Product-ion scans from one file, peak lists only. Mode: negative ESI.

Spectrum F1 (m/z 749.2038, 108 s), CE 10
data = [(260.024, 999)]

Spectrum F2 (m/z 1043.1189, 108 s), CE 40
data = [(260.024, 999)]

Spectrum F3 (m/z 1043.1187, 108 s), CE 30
data = [(260.024, 999), (339.981, 48)]

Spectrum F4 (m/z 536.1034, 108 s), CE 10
data = [(260.024, 999)]

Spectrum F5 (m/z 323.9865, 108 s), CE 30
data = [(96.960, 999), (99.045, 69), (120.012, 174), (123.009, 975), (137.995, 68), (154.981, 178), (156.996, 194), (161.045, 134), (162.049, 53), (176.033, 42), (180.067, 58), (203.044, 75), (221.054, 63), (236.953, 665), (244.037, 83), (247.034, 48), (265.044, 43), (323.988, 41)]

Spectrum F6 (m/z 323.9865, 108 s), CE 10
data = [(96.960, 39), (161.046, 110), (162.049, 43), (236.953, 109), (242.067, 5), (262.017, 16), (323.985, 999)]

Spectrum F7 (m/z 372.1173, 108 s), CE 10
data = [(96.960, 26), (157.025, 7), (210.038, 11), (240.074, 244), (282.006, 13), (282.927, 16), (331.954, 8), (354.104, 9), (372.116, 999)]

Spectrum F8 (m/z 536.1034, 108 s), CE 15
data = [(260.024, 999)]

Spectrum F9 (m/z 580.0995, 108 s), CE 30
data = [(199.007, 40), (260.023, 999), (282.005, 644), (501.027, 42)]

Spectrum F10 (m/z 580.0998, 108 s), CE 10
data = [(260.024, 999), (282.006, 46)]

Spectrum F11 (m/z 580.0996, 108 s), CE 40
data = [(119.050, 46), (180.067, 189), (185.999, 31), (187.007, 79), (199.007, 239), (215.002, 76), (260.024, 882), (282.005, 999), (406.028, 50), (501.026, 43)]

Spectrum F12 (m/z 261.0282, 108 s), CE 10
data = [(223.831, 9), (261.028, 999)]

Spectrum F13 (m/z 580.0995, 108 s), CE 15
data = [(260.024, 999), (282.005, 258)]

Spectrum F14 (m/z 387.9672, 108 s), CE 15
data = [(226.033, 179), (315.981, 999), (387.966, 206)]

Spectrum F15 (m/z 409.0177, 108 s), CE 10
data = [(96.959, 23), (251.979, 20), (271.057, 191), (272.060, 17), (289.068, 297), (290.071, 24), (293.991, 10), (310.939, 13), (311.049, 188), (312.053, 15), (318.942, 14), (318.962, 66), (364.016, 16), (372.116, 25), (391.007, 98), (392.011, 10), (409.017, 999)]

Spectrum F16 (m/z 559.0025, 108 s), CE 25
data = [(260.024, 812), (297.980, 38), (377.927, 132), (479.045, 999), (559.001, 49)]

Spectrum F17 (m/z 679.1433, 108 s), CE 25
data = [(260.024, 999)]

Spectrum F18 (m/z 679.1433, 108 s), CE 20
data = [(260.024, 999)]

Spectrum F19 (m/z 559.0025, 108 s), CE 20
data = [(260.024, 863), (282.005, 36), (297.980, 50), (377.927, 167), (479.045, 999), (559.002, 307)]

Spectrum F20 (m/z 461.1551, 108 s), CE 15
data = [(262.156, 5), (340.134, 16), (357.016, 8), (374.122, 55), (461.154, 999)]

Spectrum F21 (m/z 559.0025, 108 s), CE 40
data = [(119.050, 38), (180.067, 179), (185.999, 33), (187.007, 43), (199.007, 249), (215.002, 85), (236.024, 71), (260.024, 999), (269.976, 34), (282.006, 33), (291.030, 174), (297.980, 32), (377.928, 49), (399.088, 58), (479.045, 843)]

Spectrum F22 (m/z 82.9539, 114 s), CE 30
data = [(50.964, 7), (66.959, 137), (82.954, 999)]

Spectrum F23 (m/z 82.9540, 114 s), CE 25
data = [(66.959, 61), (82.954, 999)]

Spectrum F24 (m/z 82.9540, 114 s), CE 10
data = [(81.953, 53), (82.954, 999), (83.014, 6), (83.025, 12), (83.050, 11)]

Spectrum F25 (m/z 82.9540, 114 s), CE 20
data = [(66.959, 21), (82.954, 999)]

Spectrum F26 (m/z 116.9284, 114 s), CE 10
data = [(73.029, 7), (99.926, 6), (116.928, 999)]

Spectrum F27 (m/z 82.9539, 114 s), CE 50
data = [(50.964, 110), (66.959, 999), (82.954, 921)]

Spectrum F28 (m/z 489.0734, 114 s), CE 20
data = [(278.075, 31), (318.070, 102), (336.081, 183), (368.053, 859), (369.056, 91), (370.068, 201), (402.040, 45), (489.073, 999)]

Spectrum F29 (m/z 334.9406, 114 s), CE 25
data = [(96.960, 500), (124.955, 776), (125.024, 61), (162.023, 42), (172.940, 104), (180.913, 74), (198.992, 31), (204.981, 343), (210.993, 65), (220.990, 63), (254.982, 999), (260.939, 32), (289.061, 38)]

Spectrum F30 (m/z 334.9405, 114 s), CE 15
data = [(96.960, 160), (124.955, 958), (180.913, 71), (204.981, 155), (221.979, 34), (244.926, 33), (254.982, 999)]

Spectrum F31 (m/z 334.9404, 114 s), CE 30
data = [(80.965, 73), (96.960, 999), (124.955, 899), (125.024, 224), (162.023, 94), (172.941, 80), (180.912, 88), (204.981, 462), (208.977, 50), (210.992, 150), (220.990, 69), (226.987, 42), (254.982, 840), (260.939, 42)]

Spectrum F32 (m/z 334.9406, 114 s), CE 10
data = [(96.960, 99), (124.955, 999), (180.913, 61), (204.981, 58), (221.979, 51), (254.983, 745), (306.944, 68), (334.940, 286)]

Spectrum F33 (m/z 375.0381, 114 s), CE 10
data = [(147.066, 999), (204.981, 209), (375.037, 970)]

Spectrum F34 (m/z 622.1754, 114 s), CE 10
data = [(204.981, 7), (357.094, 36), (401.084, 33), (622.174, 999)]

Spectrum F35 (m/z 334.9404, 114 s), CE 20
data = [(96.960, 247), (124.955, 758), (172.940, 46), (180.913, 63), (204.981, 226), (254.983, 999)]

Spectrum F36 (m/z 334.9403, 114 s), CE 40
data = [(79.957, 65), (80.965, 84), (96.960, 999), (97.029, 45), (124.955, 311), (125.024, 389), (152.917, 45), (165.055, 56), (172.940, 35), (173.093, 34), (180.913, 36), (180.982, 72), (182.997, 92), (204.981, 146), (208.977, 39), (210.992, 77), (254.982, 59)]

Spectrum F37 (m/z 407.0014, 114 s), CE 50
data = [(78.958, 35), (96.959, 594), (111.019, 999), (112.022, 32), (161.947, 33)]

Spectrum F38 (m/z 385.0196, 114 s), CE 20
data = [(96.959, 293), (111.019, 999), (145.061, 40), (238.083, 89), (243.062, 40), (287.052, 328)]

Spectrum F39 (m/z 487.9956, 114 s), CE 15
data = [(204.981, 39), (260.024, 999)]

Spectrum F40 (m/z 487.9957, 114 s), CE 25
data = [(204.981, 41), (260.024, 999)]

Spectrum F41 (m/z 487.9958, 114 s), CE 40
data = [(79.957, 50), (119.050, 100), (125.024, 40), (180.067, 406), (185.999, 65), (199.007, 433), (204.981, 58), (215.002, 148), (260.024, 999)]

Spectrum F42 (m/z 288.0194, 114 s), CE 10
data = [(243.992, 145), (288.018, 999)]

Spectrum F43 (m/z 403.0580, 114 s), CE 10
data = [(174.956, 60), (204.981, 999)]

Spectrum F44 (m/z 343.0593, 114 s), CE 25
data = [(113.024, 33), (146.024, 67), (150.042, 54), (162.023, 999), (184.005, 210), (230.010, 54), (253.081, 33)]

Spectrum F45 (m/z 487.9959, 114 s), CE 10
data = [(204.981, 41), (260.024, 999), (487.994, 63)]

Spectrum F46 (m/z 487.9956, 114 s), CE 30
data = [(180.067, 38), (199.007, 80), (204.981, 38), (260.024, 999)]

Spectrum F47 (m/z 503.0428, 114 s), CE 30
data = [(146.024, 36), (162.023, 999), (204.981, 66)]

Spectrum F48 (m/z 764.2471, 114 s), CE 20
data = [(87.007, 49), (113.023, 35), (232.027, 75), (290.087, 999), (291.090, 70), (506.151, 33), (566.081, 43), (602.193, 51), (764.246, 727)]

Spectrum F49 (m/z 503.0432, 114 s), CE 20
data = [(162.023, 999), (204.981, 63), (275.071, 143), (389.994, 55)]

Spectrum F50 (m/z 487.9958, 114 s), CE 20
data = [(204.981, 32), (260.024, 999)]

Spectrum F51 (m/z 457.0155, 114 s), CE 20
data = [(96.959, 999), (111.019, 180), (147.028, 55), (168.980, 72), (169.011, 67), (181.035, 44), (191.018, 64), (194.995, 71), (211.046, 34), (216.908, 90), (241.057, 52), (287.051, 96), (315.057, 313), (316.041, 40), (338.023, 35), (359.047, 460), (360.049, 54), (367.942, 48)]

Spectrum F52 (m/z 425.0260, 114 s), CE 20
data = [(96.959, 999), (222.922, 32), (326.933, 41), (327.058, 477), (328.061, 49), (406.971, 207)]

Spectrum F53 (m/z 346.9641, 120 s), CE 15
data = [(161.987, 999), (346.963, 78)]

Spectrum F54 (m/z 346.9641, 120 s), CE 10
data = [(161.987, 999), (346.963, 527)]

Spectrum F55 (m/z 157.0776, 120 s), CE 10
data = [(156.895, 24), (157.052, 7), (157.077, 999)]

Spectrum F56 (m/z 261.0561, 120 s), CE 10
data = [(162.023, 999), (261.056, 106)]

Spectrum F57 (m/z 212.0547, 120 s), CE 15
data = [(102.056, 38), (144.066, 999), (184.061, 47), (212.055, 49)]

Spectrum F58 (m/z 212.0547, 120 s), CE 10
data = [(144.066, 999), (184.061, 54), (212.055, 260)]

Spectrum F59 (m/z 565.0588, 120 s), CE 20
data = [(96.959, 759), (296.088, 52), (314.099, 139), (346.070, 340), (347.073, 30), (348.086, 72), (467.091, 999), (468.093, 142)]

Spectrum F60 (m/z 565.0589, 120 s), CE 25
data = [(96.959, 999), (239.066, 33), (296.088, 100), (314.099, 247), (328.060, 42), (346.071, 565), (347.074, 61), (348.086, 152), (467.091, 389), (468.093, 54)]

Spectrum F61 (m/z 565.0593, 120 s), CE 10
data = [(96.959, 126), (467.091, 999), (468.094, 132), (565.059, 308)]

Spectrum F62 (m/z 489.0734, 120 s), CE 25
data = [(278.075, 149), (318.070, 92), (336.081, 268), (368.053, 999), (369.056, 108), (370.068, 302), (489.073, 280)]

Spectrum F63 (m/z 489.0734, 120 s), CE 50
data = [(96.959, 182), (128.034, 705), (150.016, 719), (152.070, 237), (170.045, 318), (191.043, 717), (209.053, 999), (210.037, 206), (213.087, 239), (219.038, 172), (221.053, 230), (223.069, 434), (235.069, 766), (249.048, 384), (263.064, 367), (267.041, 155), (278.075, 658), (280.091, 202)]

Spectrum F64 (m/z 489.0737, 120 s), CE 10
data = [(200.964, 7), (232.028, 9), (368.053, 25), (489.073, 999)]

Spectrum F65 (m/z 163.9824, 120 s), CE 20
data = [(79.961, 32), (82.030, 999), (84.034, 40), (163.983, 228)]

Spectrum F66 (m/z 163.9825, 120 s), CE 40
data = [(77.965, 37), (79.961, 344), (82.030, 999), (84.034, 40)]

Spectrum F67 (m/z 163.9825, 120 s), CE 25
data = [(79.961, 58), (82.030, 999), (84.034, 40), (163.983, 80)]

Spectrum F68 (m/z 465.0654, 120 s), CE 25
data = [(232.028, 999)]

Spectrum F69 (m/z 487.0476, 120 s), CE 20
data = [(232.028, 999), (487.049, 32)]

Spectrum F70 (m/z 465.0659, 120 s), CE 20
data = [(232.029, 999)]

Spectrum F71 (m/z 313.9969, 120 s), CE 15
data = [(85.029, 56), (129.019, 999), (147.066, 39), (161.987, 848), (249.911, 122), (259.935, 70), (313.999, 278)]

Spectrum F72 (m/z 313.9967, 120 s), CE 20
data = [(82.030, 47), (85.029, 133), (128.035, 34), (129.019, 945), (136.923, 65), (147.066, 55), (161.987, 999), (177.890, 50), (249.911, 87), (259.935, 69)]

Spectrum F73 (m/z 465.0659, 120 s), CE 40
data = [(152.072, 164), (232.029, 999)]

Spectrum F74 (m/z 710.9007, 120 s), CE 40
data = [(82.030, 200), (161.986, 999), (258.971, 30), (277.923, 79), (281.987, 129), (282.971, 46), (321.912, 33), (325.976, 46), (357.879, 92), (361.944, 213), (366.008, 55), (441.901, 50)]

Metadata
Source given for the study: Homo sapiens
Study: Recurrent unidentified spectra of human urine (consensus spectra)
